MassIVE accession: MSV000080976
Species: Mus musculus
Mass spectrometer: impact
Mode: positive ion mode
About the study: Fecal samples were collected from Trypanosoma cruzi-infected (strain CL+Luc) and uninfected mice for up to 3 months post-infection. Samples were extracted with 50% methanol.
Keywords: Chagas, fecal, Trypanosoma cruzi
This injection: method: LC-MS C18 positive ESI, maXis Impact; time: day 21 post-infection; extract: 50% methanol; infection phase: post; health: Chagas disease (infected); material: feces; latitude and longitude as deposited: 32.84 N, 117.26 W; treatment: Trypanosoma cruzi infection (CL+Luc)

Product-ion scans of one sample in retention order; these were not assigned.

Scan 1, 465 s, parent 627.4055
87.0493 | 11
103.0434 | 13
117.0955 | 28
175.1375 | 35
233.1781 | 11
313.2018 | 20
361.1877 | 16
419.2300 | 16
477.2712 | 13
535.3078 | 10
593.3553 | 15
598.4009 | 23
598.9084 | 13
627.4030 | 1000

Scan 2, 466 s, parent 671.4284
117.0964 | 47
175.1373 | 24
186.1277 | 15
233.1755 | 16
348.2906 | 66
349.2906 | 17
389.2511 | 15
391.1941 | 14
449.2446 | 19
507.2815 | 17
565.3195 | 13
623.3554 | 13
642.9278 | 17
671.4286 | 1000

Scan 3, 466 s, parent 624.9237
103.0443 | 334
117.0946 | 858
175.1371 | 808
255.1612 | 226
361.1859 | 436
389.2562 | 263
419.2256 | 453
477.2664 | 288
535.3070 | 292
593.3490 | 326
598.3993 | 405
598.9048 | 620
621.4130 | 545
622.0290 | 1000

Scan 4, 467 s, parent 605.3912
103.0432 | 23
117.0951 | 38
157.1272 | 18
165.0954 | 56
175.1373 | 30
433.2440 | 18
491.2820 | 19
547.3608 | 29
547.6963 | 25
576.3846 | 37
576.8879 | 18
602.0540 | 18
602.3856 | 26
605.3908 | 1000

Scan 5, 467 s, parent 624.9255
99.0836 | 234
103.0437 | 391
175.1393 | 432
233.1766 | 519
361.1870 | 399
419.2275 | 484
477.2691 | 406
535.3107 | 289
598.3997 | 427
598.9061 | 442
621.4135 | 636
621.9161 | 237
622.0299 | 1000
623.3615 | 387

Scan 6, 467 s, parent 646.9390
115.0804 | 409
117.0958 | 917
175.1398 | 584
233.1755 | 561
313.1997 | 433
389.2474 | 353
405.2118 | 386
463.2433 | 374
471.3884 | 386
620.4127 | 540
637.3759 | 724
643.4351 | 1000
643.9247 | 510
644.4265 | 318

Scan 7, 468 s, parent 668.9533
103.0429 | 366
115.0793 | 463
117.0954 | 756
131.0746 | 913
175.1370 | 833
233.1749 | 444
348.2853 | 498
507.2939 | 251
565.3176 | 434
624.3522 | 257
642.4256 | 283
665.4448 | 1000
665.9365 | 396
667.4274 | 424

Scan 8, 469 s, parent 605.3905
103.0441 | 20
117.0946 | 25
131.0772 | 18
165.0944 | 27
175.1379 | 23
313.2003 | 19
375.2035 | 31
547.3527 | 21
547.6935 | 21
549.3257 | 21
576.3878 | 44
602.3826 | 26
603.4050 | 22
605.3910 | 1000

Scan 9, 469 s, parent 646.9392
103.0442 | 527
117.0941 | 755
131.0739 | 1000
175.1369 | 909
389.2560 | 326
463.2603 | 379
613.4064 | 423
620.4081 | 329
620.9161 | 329
637.3978 | 367
643.4236 | 618
643.9392 | 382
644.4127 | 323
645.3840 | 451

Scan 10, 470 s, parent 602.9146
117.0949 | 1000
175.1395 | 273
375.2007 | 366
389.2556 | 310
433.2449 | 302
543.0272 | 361
548.0304 | 369
549.3238 | 296
576.3893 | 501
576.8868 | 279
599.4048 | 732
599.9039 | 330
600.4067 | 310
601.3732 | 361

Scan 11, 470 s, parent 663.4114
115.0798 | 47
117.0949 | 27
131.0742 | 263
132.0775 | 55
189.1123 | 23
627.4051 | 185
627.9067 | 158
628.4037 | 89
628.9087 | 29
660.4117 | 89
660.9052 | 64
661.3939 | 37
661.4673 | 39
663.4130 | 1000

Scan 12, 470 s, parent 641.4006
103.0452 | 28
117.0955 | 41
131.0748 | 184
327.1815 | 25
375.1981 | 28
542.2618 | 22
605.3893 | 205
605.8933 | 162
606.3943 | 81
606.8954 | 26
638.3968 | 41
638.8883 | 52
639.4020 | 42
641.3987 | 1000

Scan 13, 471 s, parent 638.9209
103.0436 | 162
131.0747 | 757
189.1136 | 99
288.1621 | 95
542.2601 | 106
605.3372 | 159
605.3906 | 1000
605.8897 | 770
606.4021 | 144
635.3923 | 254
635.9031 | 186
636.3331 | 118
636.3806 | 139
637.3807 | 132

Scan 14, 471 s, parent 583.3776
117.0971 | 33
131.0746 | 25
175.1375 | 48
233.1772 | 32
313.2019 | 35
389.2206 | 32
447.2592 | 25
528.0132 | 43
528.3516 | 35
554.3732 | 51
554.8759 | 40
555.3794 | 21
563.3799 | 19
583.3756 | 1000

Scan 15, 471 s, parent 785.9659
366.1191 | 76
424.1634 | 157
482.2037 | 128
540.2484 | 81
699.4772 | 160
699.9752 | 100
774.9755 | 563
775.4778 | 490
775.9775 | 305
782.5141 | 115
782.9598 | 182
783.4620 | 212
783.9622 | 99
785.9650 | 1000

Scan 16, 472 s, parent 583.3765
117.0950 | 31
131.0764 | 21
157.1050 | 16
175.1337 | 25
389.2138 | 26
447.2667 | 19
505.2964 | 16
528.0148 | 29
545.3600 | 16
554.3707 | 49
554.8735 | 23
555.3801 | 25
580.3549 | 14
583.3756 | 1000

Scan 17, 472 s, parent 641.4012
86.1012 | 26
103.0771 | 36
117.0962 | 61
131.0752 | 228
189.1172 | 27
233.1776 | 22
463.2783 | 25
581.7307 | 22
605.3888 | 206
605.8881 | 158
606.3950 | 90
638.8969 | 49
639.0401 | 34
641.4003 | 1000

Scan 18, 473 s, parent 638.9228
117.0964 | 175
131.0740 | 708
313.2026 | 109
599.3963 | 140
605.3900 | 1000
605.8886 | 383
606.3943 | 198
635.4171 | 492
635.8869 | 111
636.0618 | 139
636.3318 | 182
636.3936 | 408
637.3373 | 117
637.3740 | 141

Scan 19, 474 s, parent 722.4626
103.0438 | 17
117.0951 | 62
131.0724 | 17
157.1080 | 15
175.1368 | 38
186.1270 | 17
313.1995 | 16
377.1789 | 15
389.2537 | 19
435.2279 | 15
551.2960 | 16
609.3453 | 21
667.3864 | 22
722.4614 | 1000

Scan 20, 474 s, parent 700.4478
103.0421 | 13
117.0951 | 38
158.0804 | 16
175.1358 | 47
186.1272 | 17
233.1760 | 27
389.2507 | 14
391.1967 | 14
507.2756 | 13
565.3190 | 15
623.3613 | 17
671.4473 | 14
682.4065 | 15
700.4484 | 1000

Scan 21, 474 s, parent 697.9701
103.0447 | 325
108.0905 | 325
117.0958 | 1000
131.0739 | 306
157.1116 | 251
175.1349 | 572
233.1773 | 596
313.1996 | 286
333.1574 | 271
389.2494 | 256
565.3173 | 374
671.4492 | 361
671.9532 | 317
694.4548 | 578

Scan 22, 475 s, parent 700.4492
117.0956 | 37
175.1361 | 40
186.1281 | 21
233.1783 | 15
313.2015 | 20
389.2561 | 22
391.1976 | 16
449.2413 | 16
507.2759 | 18
565.3222 | 14
623.3597 | 22
671.4512 | 19
681.4028 | 26
700.4490 | 1000

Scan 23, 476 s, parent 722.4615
99.0854 | 23
103.0450 | 24
117.0951 | 52
131.0732 | 16
175.1369 | 46
186.1269 | 30
233.1775 | 27
377.1834 | 20
435.2194 | 20
551.3074 | 18
609.3510 | 21
667.3872 | 33
693.9572 | 19
722.4619 | 1000

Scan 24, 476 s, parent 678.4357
87.0484 | 17
103.0442 | 17
117.0950 | 63
175.1367 | 48
233.1753 | 15
313.2002 | 17
347.1747 | 22
405.2103 | 20
463.2508 | 16
521.2953 | 16
579.3306 | 17
637.3799 | 19
649.4304 | 16
678.4349 | 1000

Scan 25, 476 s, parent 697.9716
87.0492 | 391
108.0903 | 351
117.0952 | 1000
131.0748 | 296
157.1077 | 380
175.1367 | 871
233.1783 | 396
367.1953 | 456
449.2327 | 302
623.3579 | 292
671.4427 | 439
681.3988 | 349
694.4581 | 918
694.9766 | 351

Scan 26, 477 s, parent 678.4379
87.0493 | 14
103.0432 | 18
117.0958 | 53
131.0722 | 20
175.1390 | 26
233.1783 | 17
313.2007 | 18
389.2490 | 15
405.2127 | 20
521.2935 | 21
637.3729 | 16
649.4351 | 26
649.9355 | 18
678.4374 | 1000

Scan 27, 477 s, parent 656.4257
117.0953 | 38
175.1373 | 34
186.1276 | 15
233.1788 | 18
361.1888 | 21
389.2510 | 17
419.2239 | 22
447.2952 | 18
477.2678 | 16
596.0529 | 15
596.3893 | 15
627.4185 | 21
651.3939 | 19
656.4246 | 1000

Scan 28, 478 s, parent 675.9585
103.0426 | 464
117.0956 | 1000
131.0762 | 271
157.1076 | 303
157.1286 | 394
175.1370 | 956
186.1273 | 385
233.1759 | 274
313.2017 | 332
405.2054 | 361
463.2526 | 279
637.3778 | 315
649.4366 | 353
672.4449 | 980

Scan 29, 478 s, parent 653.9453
103.0451 | 358
117.0951 | 1000
157.1108 | 301
175.1383 | 779
233.1766 | 415
361.1883 | 343
419.2320 | 398
477.2726 | 428
593.3504 | 433
627.4214 | 405
627.9224 | 309
650.4389 | 403
651.3950 | 473
652.3971 | 493

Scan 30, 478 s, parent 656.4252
117.0959 | 46
157.1263 | 15
175.1367 | 30
186.1286 | 14
361.1873 | 29
419.2286 | 24
477.2696 | 17
535.3088 | 20
593.3537 | 18
596.0593 | 13
627.4305 | 14
627.9222 | 14
651.3896 | 25
656.4253 | 1000

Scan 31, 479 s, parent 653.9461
103.0438 | 512
117.0953 | 1000
175.1375 | 809
233.1780 | 575
313.1998 | 425
419.2254 | 561
447.2927 | 444
596.3934 | 578
596.7349 | 431
627.4291 | 537
650.4382 | 860
650.9410 | 446
651.4025 | 594
652.3909 | 556

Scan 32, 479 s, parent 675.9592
99.0853 | 335
103.0447 | 279
117.0964 | 723
157.1088 | 365
175.1387 | 646
233.1781 | 375
405.2114 | 295
463.2474 | 315
579.3414 | 277
649.4376 | 380
672.4497 | 1000
672.9579 | 536
673.4440 | 377
674.4079 | 281

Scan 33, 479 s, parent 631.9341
103.0437 | 289
117.0955 | 1000
175.1376 | 828
177.1161 | 238
233.1808 | 263
433.2402 | 465
447.2960 | 354
491.2825 | 374
549.3339 | 343
605.4071 | 557
605.9144 | 458
607.3676 | 331
628.4122 | 339
630.3687 | 295

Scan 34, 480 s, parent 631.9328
99.0843 | 656
103.0462 | 625
117.0970 | 1000
157.1254 | 414
161.0895 | 262
175.1361 | 526
313.2017 | 363
375.2014 | 435
433.2497 | 449
549.3282 | 349
605.4037 | 608
605.9019 | 558
607.3697 | 363
628.4207 | 517

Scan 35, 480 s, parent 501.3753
197.0856 | 16
499.2889 | 27
499.3426 | 102
499.3765 | 147
501.3770 | 1000

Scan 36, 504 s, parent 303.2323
86.1017 | 133
132.1062 | 371
144.9867 | 135
194.1216 | 148
242.2877 | 1000
243.2907 | 159
247.1697 | 131
257.2512 | 237
270.2814 | 165
270.3196 | 125

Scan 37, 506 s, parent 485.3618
483.3805 | 104
485.3618 | 1000

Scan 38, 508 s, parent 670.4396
117.0588 | 35
117.0949 | 58
175.1358 | 34
233.1772 | 27
389.2170 | 24
389.2532 | 49
447.2586 | 34
447.2918 | 36
505.2994 | 24
563.3491 | 21
610.0776 | 30
641.4339 | 37
641.9323 | 31
670.4394 | 1000

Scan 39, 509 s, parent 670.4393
117.0942 | 66
175.1345 | 23
389.2162 | 27
389.2498 | 32
447.2625 | 37
505.3093 | 23
610.0710 | 46
610.4088 | 46
610.7404 | 29
621.3804 | 32
641.4311 | 25
668.0627 | 48
668.4029 | 44
670.4401 | 1000

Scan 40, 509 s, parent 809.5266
99.0850 | 36
115.0798 | 36
117.0960 | 97
157.1071 | 34
157.1258 | 42
175.1369 | 81
186.1295 | 37
233.1786 | 67
389.2515 | 62
447.2992 | 43
667.3867 | 41
725.4305 | 49
783.4749 | 35
809.5257 | 1000

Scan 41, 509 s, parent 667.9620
117.0947 | 564
175.1357 | 294
233.1782 | 242
447.2899 | 290
563.3384 | 267
610.4047 | 381
641.4359 | 414
641.9383 | 236
664.4536 | 604
664.7620 | 1000
664.9492 | 268
665.0981 | 986
665.4370 | 533
665.7683 | 396

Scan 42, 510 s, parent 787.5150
87.0500 | 40
103.0443 | 28
117.0957 | 103
158.0807 | 31
175.1372 | 74
186.1281 | 42
233.1781 | 28
389.2518 | 36
447.2956 | 37
449.2365 | 34
565.3184 | 28
681.4058 | 46
739.4503 | 37
787.5128 | 1000

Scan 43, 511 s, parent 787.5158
99.0850 | 37
115.0794 | 35
117.0957 | 103
157.1083 | 46
157.1248 | 43
175.1360 | 82
186.1280 | 56
233.1783 | 34
389.2525 | 54
447.2938 | 32
505.3360 | 35
681.4028 | 42
739.4440 | 45
787.5118 | 1000

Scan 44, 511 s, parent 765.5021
99.0853 | 29
117.0955 | 86
157.1097 | 33
175.1362 | 81
186.1277 | 31
233.1790 | 33
313.2017 | 31
347.1707 | 27
389.2540 | 30
447.2885 | 27
505.3384 | 33
637.3753 | 40
753.4673 | 37
765.4997 | 1000

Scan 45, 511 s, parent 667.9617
117.0972 | 365
175.1356 | 173
447.2882 | 198
605.7360 | 293
606.0745 | 282
610.0713 | 404
610.4150 | 237
663.9487 | 167
664.4524 | 562
664.7610 | 988
664.9542 | 418
665.1031 | 1000
665.4390 | 530
665.7691 | 361

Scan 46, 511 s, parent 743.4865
99.0854 | 26
117.0953 | 95
157.1071 | 25
157.1252 | 35
175.1364 | 54
186.1283 | 49
233.1784 | 43
389.2548 | 35
447.2948 | 38
477.2649 | 31
505.3349 | 43
593.3518 | 31
709.4337 | 26
743.4868 | 1000

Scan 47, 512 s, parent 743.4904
117.0954 | 117
157.1271 | 32
175.1376 | 68
186.1301 | 35
215.1471 | 30
233.1803 | 22
331.2109 | 27
389.2548 | 43
447.2950 | 52
505.3398 | 33
593.3510 | 29
651.3947 | 27
709.4371 | 42
743.4874 | 1000

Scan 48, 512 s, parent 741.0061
103.0454 | 290
117.0962 | 1000
157.1255 | 280
175.1367 | 671
215.1499 | 252
233.1804 | 329
389.2563 | 334
419.2268 | 341
447.2944 | 343
593.3538 | 272
621.4207 | 265
651.3992 | 376
709.4379 | 298
737.5001 | 498

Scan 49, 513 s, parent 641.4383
117.0954 | 77
175.1360 | 59
186.1288 | 37
233.1782 | 33
331.2125 | 39
389.2499 | 62
447.2912 | 85
448.2946 | 31
505.3378 | 41
563.3777 | 64
580.7248 | 59
581.0580 | 47
621.4221 | 36
641.4376 | 1000

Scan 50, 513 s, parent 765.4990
99.0843 | 32
115.0800 | 28
117.0957 | 116
157.1080 | 43
175.1357 | 86
186.1276 | 39
233.1797 | 45
389.2541 | 57
447.2931 | 68
505.3387 | 40
695.4197 | 34
737.4957 | 29
753.4767 | 28
765.5010 | 1000

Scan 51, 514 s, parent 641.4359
117.0952 | 86
157.1073 | 30
175.1370 | 41
233.1788 | 24
313.2013 | 31
331.2117 | 41
389.2533 | 80
447.2959 | 79
505.3355 | 73
563.3780 | 33
580.7214 | 26
581.0547 | 39
621.4208 | 33
641.4357 | 1000

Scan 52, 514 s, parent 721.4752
87.0494 | 24
103.0448 | 29
117.0955 | 64
157.1073 | 28
175.1363 | 68
186.1293 | 35
233.1793 | 35
389.2529 | 26
447.2924 | 30
549.3257 | 27
607.3719 | 28
718.4636 | 48
719.4626 | 31
721.4741 | 1000

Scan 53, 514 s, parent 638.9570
115.0807 | 153
117.0950 | 397
175.1369 | 245
233.1812 | 222
313.1985 | 220
389.2494 | 322
447.2900 | 287
505.3376 | 340
563.3784 | 271
635.4124 | 591
635.7474 | 1000
636.0809 | 731
636.4169 | 417
636.7495 | 214

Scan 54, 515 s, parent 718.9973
99.0862 | 427
103.0440 | 281
117.0950 | 1000
133.0908 | 254
157.1265 | 430
175.1381 | 646
186.1270 | 292
233.1794 | 379
389.2518 | 362
447.2903 | 362
491.2871 | 269
505.3351 | 291
665.4090 | 267
715.4802 | 237

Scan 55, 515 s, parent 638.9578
117.0956 | 442
175.1361 | 244
233.1762 | 239
313.2045 | 192
331.2085 | 225
389.2531 | 315
447.2920 | 302
505.3380 | 239
563.3792 | 172
621.4150 | 199
635.4128 | 587
635.7430 | 1000
636.0795 | 481
636.4183 | 267

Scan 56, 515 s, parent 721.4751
103.0430 | 28
117.0951 | 58
157.1087 | 40
175.1356 | 72
233.1755 | 41
375.2008 | 42
389.2494 | 43
433.2365 | 26
491.2823 | 29
549.3270 | 32
607.3665 | 45
665.4081 | 28
718.4506 | 38
721.4708 | 1000

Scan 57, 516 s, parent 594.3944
87.0512 | 151
103.0427 | 154
117.0938 | 296
331.2078 | 229
371.2393 | 150
389.2514 | 275
407.1909 | 262
447.2923 | 243
505.3286 | 261
523.2738 | 150
591.3840 | 999
591.7178 | 1000
592.0577 | 523
592.3932 | 173

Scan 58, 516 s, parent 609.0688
103.0434 | 111
117.0944 | 177
175.1365 | 206
313.1994 | 138
389.2534 | 168
447.2949 | 179
505.3296 | 103
551.7085 | 121
605.7112 | 113
606.0603 | 1000
606.3946 | 876
606.7280 | 473
607.0632 | 206
607.4018 | 120

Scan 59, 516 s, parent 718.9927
103.0439 | 274
115.0807 | 326
117.0964 | 1000
175.1372 | 746
186.1289 | 246
233.1758 | 349
389.2553 | 395
433.2431 | 285
550.3246 | 249
563.3815 | 343
658.7738 | 298
659.1024 | 310
715.4841 | 985
715.9872 | 308

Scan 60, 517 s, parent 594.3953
87.0485 | 102
103.0436 | 107
117.0955 | 156
175.1364 | 117
313.1985 | 136
331.2106 | 136
389.2484 | 157
447.2924 | 197
505.3287 | 133
591.0438 | 114
591.3838 | 917
591.7193 | 1000
592.0534 | 457
592.3915 | 250

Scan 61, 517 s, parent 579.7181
99.0849 | 292
103.0432 | 333
117.0946 | 602
175.1387 | 230
331.2064 | 326
389.2509 | 711
421.2032 | 259
447.2911 | 403
479.2450 | 213
505.3398 | 280
563.3804 | 213
576.7103 | 1000
577.0433 | 907
577.3752 | 539

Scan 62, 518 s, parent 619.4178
115.0803 | 400
117.0967 | 1000
133.0903 | 514
175.1372 | 914
313.1981 | 313
389.2485 | 809
447.2912 | 705
448.2943 | 448
481.2628 | 313
505.3341 | 863
539.2993 | 400
561.3635 | 423
563.3751 | 423
597.3382 | 372

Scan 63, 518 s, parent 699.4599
117.0951 | 81
133.0902 | 29
175.1359 | 64
389.2145 | 39
447.2848 | 49
505.2959 | 43
505.3336 | 31
621.3795 | 36
639.4207 | 34
639.7554 | 32
697.0751 | 41
697.4187 | 48
697.7524 | 27
699.4586 | 1000

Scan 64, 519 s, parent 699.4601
117.0944 | 61
157.1081 | 35
157.1268 | 30
175.1360 | 71
389.2192 | 47
389.2544 | 40
447.2608 | 30
447.2903 | 29
563.3469 | 30
639.4199 | 43
697.0797 | 31
697.4241 | 59
697.7603 | 39
699.4604 | 1000

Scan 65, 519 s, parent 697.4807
99.0847 | 407
117.0947 | 1000
175.1375 | 532
186.1281 | 275
233.1767 | 394
389.2490 | 518
447.2529 | 470
447.2946 | 356
505.3071 | 311
563.3413 | 413
670.4644 | 263
670.9587 | 263
694.4470 | 437
694.7551 | 265

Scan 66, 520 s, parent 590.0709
87.0502 | 372
89.0643 | 350
99.0873 | 335
117.0964 | 1000
133.0899 | 488
157.1275 | 376
175.1352 | 706
331.2111 | 407
389.2547 | 543
447.2943 | 856
505.3312 | 615
563.3716 | 510
567.3432 | 327
587.5496 | 517

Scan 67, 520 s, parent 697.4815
99.0860 | 544
117.0947 | 1000
157.1271 | 476
175.1356 | 666
389.2181 | 421
389.2507 | 448
447.2614 | 431
447.2871 | 382
639.4243 | 644
639.7601 | 924
640.1013 | 592
670.9579 | 398
694.4414 | 390
694.7687 | 412

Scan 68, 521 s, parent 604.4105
117.0946 | 433
175.1358 | 740
233.1736 | 337
239.1404 | 324
313.2006 | 592
389.2543 | 560
437.2437 | 344
447.3019 | 428
491.3036 | 376
505.3337 | 473
601.0458 | 802
601.3879 | 1000
601.6891 | 354
602.3521 | 334

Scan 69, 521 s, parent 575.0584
87.0501 | 323
115.0798 | 325
117.0953 | 536
133.0895 | 342
175.1348 | 504
313.2040 | 521
331.2096 | 487
371.2478 | 391
389.2521 | 1000
447.2922 | 939
505.3358 | 528
563.3781 | 531
572.0364 | 367
573.3728 | 487

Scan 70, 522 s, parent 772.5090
99.0861 | 54
117.0955 | 96
157.1087 | 43
157.1254 | 52
175.1358 | 69
233.1785 | 41
389.2520 | 56
447.2941 | 39
505.3395 | 39
535.3104 | 37
593.3587 | 33
651.3871 | 40
767.4782 | 41
772.5076 | 1000

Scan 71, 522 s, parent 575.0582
117.0970 | 570
133.0910 | 435
175.1396 | 381
233.1791 | 348
255.1587 | 363
331.2080 | 412
371.2423 | 327
389.2489 | 1000
447.2908 | 977
448.2924 | 417
505.3356 | 570
563.3787 | 430
572.0286 | 381
573.3474 | 350

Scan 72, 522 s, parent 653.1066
87.0496 | 379
99.0853 | 396
117.0961 | 722
133.0915 | 526
175.1364 | 820
505.3358 | 605
563.3785 | 403
595.3957 | 982
595.7327 | 1000
596.0706 | 470
649.7526 | 477
650.0793 | 535
650.4270 | 486
650.7471 | 403

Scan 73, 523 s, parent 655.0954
117.0958 | 237
133.0882 | 139
157.1265 | 109
175.1372 | 183
447.2900 | 135
505.3294 | 137
563.3806 | 139
595.3999 | 232
595.7353 | 172
652.0730 | 145
652.4075 | 129
653.0647 | 203
653.3918 | 216
655.0952 | 1000

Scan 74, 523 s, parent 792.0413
99.0853 | 343
115.0797 | 528
117.0952 | 989
157.1255 | 552
175.1354 | 805
233.1786 | 344
389.2573 | 589
447.2950 | 347
521.2966 | 362
695.4207 | 385
753.4630 | 354
788.0297 | 684
788.5326 | 1000
789.0358 | 499

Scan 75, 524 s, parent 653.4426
87.0503 | 406
117.0969 | 1000
133.0906 | 699
175.1387 | 710
177.1155 | 507
313.2047 | 416
389.2510 | 387
447.2988 | 500
505.3398 | 536
595.3987 | 805
595.7370 | 815
621.4188 | 406
650.0841 | 399
651.4158 | 356

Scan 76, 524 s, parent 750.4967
99.0847 | 40
117.0953 | 84
157.1070 | 46
175.1377 | 58
186.1275 | 41
389.2523 | 47
433.2412 | 44
447.2955 | 50
505.3359 | 38
747.4847 | 142
747.8212 | 195
748.1573 | 113
748.4938 | 51
750.4965 | 1000

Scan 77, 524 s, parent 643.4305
117.0952 | 109
175.1368 | 87
389.2577 | 73
447.2878 | 62
505.3353 | 54
585.7250 | 70
621.4162 | 58
625.4186 | 56
640.0860 | 596
640.4220 | 1000
640.7546 | 421
640.9366 | 99
641.0880 | 181
641.4373 | 447

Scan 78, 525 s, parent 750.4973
115.0798 | 31
117.0955 | 119
157.1282 | 39
175.1374 | 86
233.1785 | 49
389.2536 | 45
433.2418 | 32
447.2939 | 35
549.3282 | 36
747.4873 | 144
747.8210 | 140
748.1570 | 112
748.4835 | 56
750.4967 | 1000

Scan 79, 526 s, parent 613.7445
117.0967 | 198
175.1375 | 150
313.2015 | 117
331.2148 | 121
389.2527 | 274
407.1913 | 114
447.2887 | 287
505.3336 | 139
563.3763 | 117
610.3849 | 117
610.7354 | 1000
611.0695 | 753
611.4034 | 749
611.7399 | 228

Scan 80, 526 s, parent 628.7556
117.0947 | 171
157.1263 | 86
175.1355 | 91
389.2524 | 117
447.2935 | 131
451.2155 | 74
505.3377 | 91
563.3766 | 71
570.7195 | 90
571.0519 | 85
625.4099 | 662
625.7471 | 1000
626.0779 | 517
626.4096 | 334

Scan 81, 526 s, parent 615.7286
117.0960 | 203
173.0841 | 51
175.1350 | 92
313.2010 | 64
331.2090 | 65
389.2213 | 83
389.2517 | 137
407.1924 | 97
418.2403 | 60
447.2970 | 145
505.3407 | 101
563.3734 | 89
581.3168 | 57
615.7293 | 1000

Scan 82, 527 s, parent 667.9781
117.0956 | 1000
157.1251 | 292
175.1367 | 909
233.1771 | 438
313.2001 | 308
331.2110 | 394
389.2538 | 649
447.2948 | 676
505.3358 | 657
563.3757 | 464
621.4198 | 357
664.4246 | 573
664.7584 | 653
665.0906 | 363

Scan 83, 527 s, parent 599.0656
103.0440 | 150
117.0953 | 385
157.1271 | 133
175.1365 | 260
233.1770 | 135
331.2117 | 148
363.1695 | 171
389.2515 | 305
447.2950 | 263
505.3300 | 224
563.3724 | 199
596.0528 | 1000
596.3959 | 788
596.7269 | 337

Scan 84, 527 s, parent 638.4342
89.0636 | 350
115.0784 | 452
117.0950 | 1000
133.0888 | 339
157.1265 | 407
175.1364 | 809
186.1269 | 287
389.2530 | 883
447.2964 | 876
505.3333 | 539
539.3077 | 364
563.3749 | 416
621.4225 | 386
635.4009 | 542

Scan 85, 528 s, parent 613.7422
99.0838 | 80
117.0956 | 153
175.1377 | 82
371.2368 | 67
389.2498 | 132
447.2943 | 148
563.3754 | 104
581.3162 | 80
610.3829 | 107
610.7312 | 988
611.0674 | 1000
611.4014 | 553
611.7411 | 197
612.0721 | 124

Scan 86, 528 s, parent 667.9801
115.0793 | 205
117.0960 | 641
175.1360 | 370
186.1289 | 188
233.1796 | 212
389.2520 | 439
447.2929 | 501
505.3333 | 450
563.3774 | 288
621.4188 | 304
664.4268 | 948
664.7607 | 1000
665.0976 | 439
665.4203 | 205

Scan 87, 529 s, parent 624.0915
99.0860 | 355
117.0958 | 889
175.1368 | 613
331.2131 | 430
371.2428 | 378
389.2524 | 737
447.2929 | 780
491.3060 | 372
495.2813 | 372
505.3353 | 931
563.3788 | 415
611.3625 | 585
621.4097 | 476
622.0285 | 1000

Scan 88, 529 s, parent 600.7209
117.0953 | 180
157.1263 | 67
175.1356 | 97
313.2008 | 76
331.2125 | 104
363.1653 | 69
389.2499 | 192
421.2045 | 68
447.2948 | 154
454.2700 | 68
505.3324 | 143
563.3775 | 102
595.3319 | 61
600.7173 | 1000

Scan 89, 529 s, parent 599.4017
87.0513 | 80
99.0862 | 88
117.0961 | 253
175.1362 | 107
313.1998 | 81
331.2104 | 111
363.1668 | 99
389.2548 | 190
447.2918 | 183
505.3417 | 116
596.0594 | 911
596.3929 | 1000
596.7285 | 480
597.0565 | 213

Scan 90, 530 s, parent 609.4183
99.0854 | 340
117.0958 | 838
133.0896 | 447
175.1388 | 488
177.1179 | 317
313.1985 | 438
353.2104 | 312
389.2528 | 897
393.2132 | 383
447.2972 | 1000
448.2936 | 322
505.3355 | 628
563.3753 | 371
567.3405 | 290

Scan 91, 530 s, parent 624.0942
89.0654 | 413
117.0949 | 957
133.0890 | 463
175.1373 | 553
331.2126 | 415
389.2524 | 774
447.2939 | 1000
505.3383 | 563
553.3212 | 444
563.3737 | 434
611.3618 | 464
620.7287 | 410
621.4177 | 672
622.0288 | 986
